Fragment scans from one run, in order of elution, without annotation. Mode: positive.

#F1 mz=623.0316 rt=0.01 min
331.9531 13
393.9716 25
413.9779 16
415.9710 15
455.9858 22
475.9936 25
477.9915 41
540.0069 100
558.0184 33
623.0326 94

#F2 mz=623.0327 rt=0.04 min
393.9698 26
413.9770 15
415.9716 14
455.9864 22
475.9941 24
477.9892 43
540.0065 100
541.0094 13
558.0175 33
623.0329 89

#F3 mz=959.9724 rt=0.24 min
104.1073 52
122.9239 30
190.9097 19
207.0511 22
235.0507 21
236.9946 25
242.9263 25
258.9001 19
280.0923 100
296.0650 74

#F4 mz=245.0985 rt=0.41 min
112.0489 9
116.0678 27
125.0701 14
164.0681 9
175.1185 30
181.0970 100
182.1009 9
188.0873 21
208.0956 26
243.1356 22

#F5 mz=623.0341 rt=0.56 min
331.9531 13
393.9672 25
413.9773 14
415.9712 12
455.9856 24
475.9906 23
477.9916 43
540.0080 100
558.0163 30
623.0332 87

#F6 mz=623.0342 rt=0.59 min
331.9535 13
393.9728 19
413.9788 15
415.9740 13
455.9913 18
475.9945 22
477.9901 38
540.0075 100
558.0189 29
623.0307 79

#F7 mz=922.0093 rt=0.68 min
147.1092 4
175.1094 3
221.0211 4
221.0687 3
236.9917 3
258.1147 5
280.0919 10
296.0656 3
315.0837 4
922.0182 100

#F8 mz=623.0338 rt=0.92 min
331.9549 12
393.9695 19
413.9787 15
415.9697 13
455.9838 18
475.9933 25
477.9918 35
540.0067 100
558.0182 28
623.0320 90

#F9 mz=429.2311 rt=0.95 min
130.0837 7
169.0913 7
169.1141 6
169.1353 6
185.0905 16
187.1036 7
215.1390 100
216.1440 11
295.1212 6
330.1721 7

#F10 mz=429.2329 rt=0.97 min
185.0950 16
187.1074 10
196.0582 7
201.1208 8
203.1028 7
213.0785 12
215.1380 100
216.1430 15
225.1263 9
231.1024 7

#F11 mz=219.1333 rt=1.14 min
101.0265 6
117.0521 9
130.0627 7
130.0857 8
132.0964 7
143.0712 9
144.0523 16
144.0793 100
145.0829 19
146.0862 7

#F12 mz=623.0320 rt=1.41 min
393.9705 22
413.9774 16
415.9716 15
455.9871 19
475.9948 24
477.9890 40
540.0054 100
541.0094 14
558.0172 34
623.0317 97

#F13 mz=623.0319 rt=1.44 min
331.9544 12
393.9691 20
413.9763 13
415.9713 15
455.9887 21
475.9912 23
477.9889 39
540.0056 98
558.0176 33
623.0321 100

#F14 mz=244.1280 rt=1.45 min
98.0532 9
105.0640 10
114.0650 100
126.0530 12
141.1026 21
198.1693 8
200.1238 9
202.0788 8
225.1512 14
228.1045 12

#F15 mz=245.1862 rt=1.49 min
110.0272 6
113.1067 8
114.0654 100
116.0804 6
130.0622 7
141.0862 10
142.0508 6
154.0689 11
157.0560 6
166.0886 6

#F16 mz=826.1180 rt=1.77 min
146.0597 5
188.0689 52
189.0606 4
189.0797 7
203.1380 5
205.0947 12
206.0980 4
621.9012 9
622.0314 100
623.0298 17

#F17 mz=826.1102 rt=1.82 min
146.0612 13
188.0685 53
189.0688 5
205.0984 11
206.1021 4
539.9877 5
554.2110 3
622.0300 100
623.0340 16
624.0288 5

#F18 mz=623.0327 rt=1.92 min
393.9690 22
413.9760 17
415.9725 14
455.9869 20
475.9925 22
477.9904 39
540.0056 100
541.0093 14
558.0173 33
623.0311 91

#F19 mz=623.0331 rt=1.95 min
331.9517 12
393.9709 22
413.9755 18
415.9720 15
455.9884 21
475.9943 23
477.9886 43
540.0064 100
558.0190 35
623.0308 94

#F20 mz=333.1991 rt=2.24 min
98.0925 32
130.0557 20
132.0429 9
144.0984 100
145.1061 10
183.0357 11
186.1460 58
232.1466 11
245.1493 11
289.0938 9

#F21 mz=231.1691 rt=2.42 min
98.0958 9
102.0567 9
116.0721 16
130.0477 13
131.0692 5
144.0989 100
145.0992 6
172.0946 5
185.0692 5
186.1378 5

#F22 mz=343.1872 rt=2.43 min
116.0628 7
130.0475 100
131.0534 16
133.1051 7
140.0742 8
153.0661 8
172.0971 39
186.0886 6
201.1259 6
327.0765 14

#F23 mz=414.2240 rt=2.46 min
114.0642 13
130.0492 68
132.0992 47
172.0739 14
172.0983 29
197.1260 100
215.1373 19
243.0905 18
243.1234 44
244.1382 14

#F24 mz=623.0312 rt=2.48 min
331.9530 13
393.9695 26
413.9747 15
455.9854 16
475.9948 24
477.9908 39
540.0062 97
541.0087 13
558.0186 32
623.0324 100

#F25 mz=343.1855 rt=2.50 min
98.0967 3
110.0690 3
130.0478 100
131.0541 12
140.0688 4
172.0958 42
173.0997 5
175.1153 3
233.0291 3
327.0732 5

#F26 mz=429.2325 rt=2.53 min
162.0888 13
185.0960 19
187.1083 15
195.0804 10
197.0916 9
212.1034 12
213.0808 10
215.1389 100
216.1416 18
245.1166 18

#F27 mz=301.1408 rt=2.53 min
114.0642 20
130.0486 25
144.1024 100
185.0647 17
209.1211 15
211.0818 36
239.0715 19
241.0849 21
283.1097 32
284.1147 15

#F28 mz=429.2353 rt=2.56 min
129.1035 7
169.0947 7
185.0928 13
187.1012 12
201.1246 5
215.1378 100
216.1437 5
217.1229 5
245.1056 8
330.1557 4

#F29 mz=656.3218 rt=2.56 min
101.0633 13
197.1297 21
203.0998 100
212.1010 20
225.1182 24
230.1136 28
263.1013 16
279.0870 10
325.1891 13
326.1689 23

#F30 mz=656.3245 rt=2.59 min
197.1274 12
203.1013 100
204.1048 16
212.1027 19
225.1236 15
230.1116 33
308.1586 15
325.1828 14
326.1715 21
436.2072 15

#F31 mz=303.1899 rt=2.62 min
98.0948 12
112.0734 14
139.0770 12
144.1015 100
159.0861 20
185.0717 22
209.1293 13
211.0829 23
239.0794 17
283.1092 30

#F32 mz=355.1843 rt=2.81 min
139.0868 12
181.0953 11
182.0947 14
194.0891 11
194.1187 46
211.1422 54
212.1239 100
221.1243 14
309.1784 25
319.1572 19

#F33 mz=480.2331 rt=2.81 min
120.0786 48
158.1170 100
159.1190 11
166.0867 47
167.0889 7
204.1218 30
231.1109 24
277.0987 7
277.1256 9
279.1307 25

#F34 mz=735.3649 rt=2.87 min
136.0675 18
187.0919 11
242.1523 13
243.1497 15
283.1388 25
284.1375 14
300.1577 15
414.1900 16
414.2340 100
415.2265 21

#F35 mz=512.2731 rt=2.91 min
136.0763 10
173.0904 16
187.1061 10
199.1086 12
212.0943 10
213.1234 16
217.1168 100
218.1191 10
226.1145 14
229.1555 12

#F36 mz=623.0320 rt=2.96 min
331.9535 14
393.9707 26
413.9773 16
415.9696 14
455.9864 21
475.9919 25
477.9893 44
540.0062 100
558.0183 37
623.0307 91

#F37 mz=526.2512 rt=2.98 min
130.0869 14
155.0826 21
187.1063 14
190.1046 17
197.1285 17
198.0882 12
215.1379 100
229.1602 12
245.1144 24
287.1603 22

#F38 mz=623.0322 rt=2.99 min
331.9518 12
393.9684 26
413.9769 15
415.9734 16
455.9853 22
475.9950 23
477.9893 42
540.0057 100
558.0179 38
623.0312 97

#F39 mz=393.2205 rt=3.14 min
120.0769 18
136.0723 19
144.1025 48
150.0933 50
180.1012 25
198.1120 31
201.1225 71
216.1229 100
309.1789 75
310.1799 16

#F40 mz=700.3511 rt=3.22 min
155.0793 42
183.1539 16
203.1392 18
215.1389 34
217.1222 23
226.1189 57
229.1594 22
231.0618 27
357.2110 100
358.2107 31

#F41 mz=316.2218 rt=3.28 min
112.1108 20
128.1029 22
142.0816 49
171.1478 100
172.1525 23
173.1302 57
199.1473 25
217.1555 35
255.1167 31
299.1041 21

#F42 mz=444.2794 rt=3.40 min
115.0809 10
132.1008 17
143.0813 30
143.1154 36
171.1115 100
172.1163 11
203.1383 27
214.1189 9
242.1502 40
269.0421 11

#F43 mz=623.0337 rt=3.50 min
393.9700 28
413.9765 16
415.9717 13
455.9873 20
475.9933 22
477.9880 40
540.0060 100
541.0104 12
558.0159 32
623.0317 87

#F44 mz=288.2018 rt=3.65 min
114.0650 56
116.0666 23
120.0772 34
130.0508 36
130.0932 25
148.0595 78
152.0436 74
175.1181 100
190.1047 51
213.0656 23

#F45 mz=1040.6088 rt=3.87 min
462.2668 82
463.2711 28
480.2767 91
498.2885 100
499.2895 33
516.2987 72
538.2805 47
1031.5951 88
1032.6002 53
1033.5945 28

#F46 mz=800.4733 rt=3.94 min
126.0196 4
227.1435 5
319.2400 9
337.2507 34
338.2554 9
462.2657 100
463.2684 31
464.2707 8
480.2774 17
481.2835 6

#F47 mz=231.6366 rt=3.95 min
105.0702 17
126.0223 100
131.0861 14
143.0845 21
171.1166 33
185.1289 18
197.1309 20
199.1514 25
213.1623 16
225.1616 19

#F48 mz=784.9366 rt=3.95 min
337.2504 15
462.2659 100
463.2696 32
464.2673 15
480.2763 38
481.2769 18
498.2893 25
520.2713 20
538.2770 86
539.2835 28

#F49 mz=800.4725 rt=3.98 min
319.2407 9
337.2527 28
338.2562 10
462.2662 100
463.2629 22
464.2615 8
480.2700 14
516.1565 9
516.1902 10
534.1941 9

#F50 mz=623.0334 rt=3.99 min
331.9527 11
393.9717 23
413.9760 14
415.9708 14
455.9875 18
475.9925 21
477.9898 39
540.0059 100
558.0162 36
623.0329 99

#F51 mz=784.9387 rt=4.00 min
271.2007 27
337.2513 14
462.2661 100
463.2669 30
480.2760 43
481.2794 12
498.2855 22
520.2708 19
538.2806 93
539.2860 29

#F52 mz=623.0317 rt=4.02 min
393.9701 19
413.9761 13
415.9715 14
455.9857 19
475.9928 21
477.9898 37
540.0071 100
541.0084 12
558.0170 33
623.0304 97

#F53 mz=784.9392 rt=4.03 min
337.2499 19
462.2660 100
463.2713 31
464.2641 10
480.2771 44
481.2804 12
498.2879 24
520.2726 17
538.2812 91
539.2837 28

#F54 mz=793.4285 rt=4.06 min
337.2527 27
462.2672 100
463.2717 36
464.2571 11
480.2767 44
481.2715 11
498.2860 18
500.2108 14
538.2800 23
539.2780 10

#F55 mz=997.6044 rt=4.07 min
335.2352 14
337.2508 23
410.2678 20
428.2794 22
446.2892 29
462.2665 100
463.2690 28
464.2838 12
480.2767 37
498.2892 14

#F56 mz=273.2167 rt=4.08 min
101.0587 4
117.0679 3
132.1009 100
144.0864 3
172.1220 5
174.1459 33
175.1468 4
185.1539 11
201.1685 3
231.1707 4

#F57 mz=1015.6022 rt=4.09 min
462.2674 100
463.2705 32
464.2761 30
480.2766 90
481.2826 31
482.2972 31
498.2877 73
499.2915 34
516.2956 43
517.3004 19

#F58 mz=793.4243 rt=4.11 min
337.2536 23
462.2666 100
463.2682 27
464.2672 9
480.2760 33
481.2814 11
498.2914 14
499.2904 8
516.2933 9
538.2811 21

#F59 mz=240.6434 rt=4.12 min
105.0673 15
126.0204 100
145.1003 21
147.1145 17
159.1169 16
185.1330 18
199.1446 18
211.1473 19
213.1603 16
237.1589 15

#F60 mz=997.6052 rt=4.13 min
410.2682 39
428.2773 52
429.2820 19
446.2893 43
462.2653 100
463.2711 33
464.2979 33
480.2777 43
482.3086 24
498.2873 26

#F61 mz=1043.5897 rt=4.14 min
462.2664 89
463.2706 28
480.2771 88
481.2798 27
498.2884 100
499.2906 31
516.2969 75
538.2813 52
1031.5936 76
1032.5947 48

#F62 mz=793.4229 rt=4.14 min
337.2525 26
462.2662 100
463.2715 28
464.2704 8
480.2758 40
481.2786 10
498.2860 20
500.2098 12
516.2966 10
538.2772 34

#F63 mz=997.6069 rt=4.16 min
337.2518 19
410.2694 21
428.2794 33
446.2905 39
462.2670 100
463.2703 29
464.2913 20
480.2761 42
482.3094 17
498.2936 19

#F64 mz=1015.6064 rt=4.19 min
462.2685 85
463.2679 27
464.2862 36
480.2760 79
481.2813 31
482.3064 86
483.3139 31
498.2867 100
499.2858 31
516.2994 63

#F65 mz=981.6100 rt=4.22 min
337.2507 20
412.2811 23
413.2907 8
430.2953 12
462.2672 100
463.2689 37
464.2702 10
480.2769 45
481.2787 10
498.2894 19

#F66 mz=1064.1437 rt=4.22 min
462.2635 30
480.2735 31
498.2887 37
499.2930 14
516.2974 26
580.3946 100
581.3995 37
582.4006 8
1031.5902 15
1032.6104 10

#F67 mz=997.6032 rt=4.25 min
337.2503 19
428.2779 83
429.2815 25
446.2880 38
462.2670 100
463.2685 28
464.2935 27
480.2763 44
482.3101 18
498.2859 24

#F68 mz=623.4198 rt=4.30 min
158.0908 5
175.1179 17
215.1133 3
337.2509 5
394.2729 3
540.0072 5
551.3558 2
604.4069 8
605.4083 3
623.4189 100

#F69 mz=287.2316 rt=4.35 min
132.0594 13
132.0988 100
133.0591 8
133.1053 10
159.0850 20
174.1480 54
175.1555 11
188.0655 10
199.1839 12
245.1827 9

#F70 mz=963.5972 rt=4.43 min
335.2359 14
410.2660 25
411.2715 8
428.2777 85
429.2829 22
446.2883 18
464.2833 100
465.2879 29
482.2911 13
500.3028 11

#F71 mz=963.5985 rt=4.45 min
335.2365 15
410.2680 28
411.2724 8
428.2784 91
429.2812 26
446.2897 20
464.2837 100
465.2880 29
482.2924 14
500.3045 10

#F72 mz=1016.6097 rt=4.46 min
462.2664 30
463.2693 9
464.2821 100
465.2859 30
466.2853 11
480.2775 14
482.2916 27
500.3024 32
501.3052 11
522.2849 12

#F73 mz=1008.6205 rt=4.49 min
464.2820 89
465.2874 28
482.2927 46
483.2946 15
500.3030 100
501.3076 31
502.3065 11
522.2864 35
999.6085 21
1000.6041 12

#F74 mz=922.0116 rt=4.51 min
410.2552 2
464.2038 2
464.2842 35
465.2836 9
482.2385 2
482.2928 3
500.3032 6
501.2941 2
789.9927 3
922.0132 100

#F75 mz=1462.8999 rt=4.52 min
428.2769 16
446.2907 51
447.2932 14
464.2839 37
482.2916 30
500.3015 100
501.3060 27
945.5848 18
999.6025 21
1000.6045 13

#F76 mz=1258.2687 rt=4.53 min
464.2829 43
465.2841 13
482.2904 36
500.3037 100
501.3059 29
522.2866 16
999.6017 57
1000.6073 32
1001.6032 16
1021.5862 12

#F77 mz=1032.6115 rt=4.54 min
394.2729 13
412.2835 13
464.2823 100
465.2818 31
466.2843 12
482.2898 24
483.3111 11
500.3022 21
501.3204 15
537.3512 9

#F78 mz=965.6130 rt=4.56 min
337.2510 19
412.2825 100
413.2861 31
430.2931 64
431.2962 19
448.3033 22
464.2810 75
465.2849 23
466.3112 24
482.2917 14

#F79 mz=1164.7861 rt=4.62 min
412.2828 15
430.2939 31
431.2980 9
448.3044 29
449.3076 8
466.3149 100
467.3179 29
931.6260 47
932.6293 29
933.6318 8

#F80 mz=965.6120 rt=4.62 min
337.2507 18
412.2827 100
413.2859 28
430.2931 73
431.2969 21
448.3029 27
464.2808 80
465.2849 23
466.3122 34
482.2912 16

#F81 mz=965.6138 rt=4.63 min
337.2509 19
412.2830 100
413.2863 29
430.2936 69
431.2976 20
448.3038 25
464.2818 80
465.2847 23
466.3129 32
482.2921 15

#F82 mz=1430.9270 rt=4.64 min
430.2946 14
448.3052 19
466.3148 82
467.3201 24
500.3042 27
931.6266 26
932.6314 16
965.6144 100
966.6175 59
967.6218 23

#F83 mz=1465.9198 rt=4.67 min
430.2942 27
448.3038 29
464.2818 28
466.3156 100
467.3184 30
482.2928 25
500.3027 78
501.3068 23
965.6138 92
966.6188 53

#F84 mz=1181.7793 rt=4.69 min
412.2821 17
430.2936 32
448.3026 28
466.3147 100
467.3168 31
500.3007 15
931.6264 24
932.6330 15
965.6160 21
966.6182 13

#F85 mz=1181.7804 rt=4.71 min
412.2821 19
430.2932 31
448.3055 31
466.3152 100
467.3191 28
500.3037 15
931.6280 21
932.6313 11
965.6163 19
966.6199 11

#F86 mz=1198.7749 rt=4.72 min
412.2836 16
430.2947 36
448.3029 27
449.3087 13
464.2839 14
466.3127 100
467.3175 33
500.3036 30
965.6174 33
966.6204 23

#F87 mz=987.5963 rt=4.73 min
412.2850 51
413.2899 20
430.2909 28
464.2822 28
466.3095 18
488.2987 100
489.2997 25
504.2744 22
522.2841 75
523.2914 21

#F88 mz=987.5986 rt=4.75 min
412.2832 45
413.2851 20
430.2937 32
464.2813 28
466.3136 18
488.2982 100
489.3027 26
504.2737 22
522.2838 59
523.2910 18

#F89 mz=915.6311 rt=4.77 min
337.2515 22
412.2833 100
413.2865 28
414.2986 87
415.3018 25
430.2939 60
431.2972 17
432.3083 37
448.3046 20
466.3163 19

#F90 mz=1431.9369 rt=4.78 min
412.2856 13
430.2939 30
448.3049 35
464.2820 12
466.3151 100
467.3202 31
500.3037 34
965.6129 51
966.6199 30
967.6236 12

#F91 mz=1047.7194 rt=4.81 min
394.2730 27
412.2830 29
511.3512 20
529.3636 52
530.3658 17
547.3734 58
548.3762 20
565.3830 100
566.3865 34
587.3663 9

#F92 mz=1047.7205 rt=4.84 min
412.2851 72
430.2941 37
462.2662 56
464.2822 47
480.2742 33
500.3038 33
529.3637 63
547.3751 82
565.3828 100
566.3856 33

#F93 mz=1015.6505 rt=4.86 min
337.2510 13
412.2826 72
413.2859 18
430.2933 78
431.2982 21
448.3063 47
449.3076 13
466.3149 100
467.3200 27
470.3827 26

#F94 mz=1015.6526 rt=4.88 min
412.2835 71
413.2855 18
417.3359 14
430.2947 80
431.2962 21
448.3047 46
466.3145 100
467.3202 30
470.3823 27
488.2957 17

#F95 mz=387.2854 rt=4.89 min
98.0934 7
131.0819 3
132.0994 3
144.1003 100
145.1012 11
159.0858 4
186.1483 57
187.1507 8
188.0714 3
219.1373 3

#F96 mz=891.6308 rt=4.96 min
411.2869 11
412.2831 74
413.2918 29
430.2943 74
431.3008 27
448.3048 40
449.3077 11
466.3140 100
467.3167 27
482.3473 14

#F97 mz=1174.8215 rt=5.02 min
272.2577 26
412.2823 40
414.2988 78
432.3105 73
450.3162 37
472.3017 26
543.3767 75
561.3878 57
579.3987 100
580.3983 30

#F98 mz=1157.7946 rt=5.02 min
414.2986 100
415.2994 25
432.3076 92
433.3128 26
450.3167 33
451.3258 16
464.2728 14
472.2988 10
500.3073 10
522.2942 10

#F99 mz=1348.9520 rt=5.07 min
414.2987 64
415.3025 19
432.3089 100
433.3127 28
434.3134 5
450.3190 67
451.3232 21
452.3272 3
899.6358 15
900.6392 10

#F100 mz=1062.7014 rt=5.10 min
166.0865 29
394.2742 100
395.2757 40
412.2830 84
413.2865 27
414.2984 63
559.3517 39
577.3659 71
595.3712 50
613.3846 32

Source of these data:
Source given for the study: animalia
Mass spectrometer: maXis
Preparation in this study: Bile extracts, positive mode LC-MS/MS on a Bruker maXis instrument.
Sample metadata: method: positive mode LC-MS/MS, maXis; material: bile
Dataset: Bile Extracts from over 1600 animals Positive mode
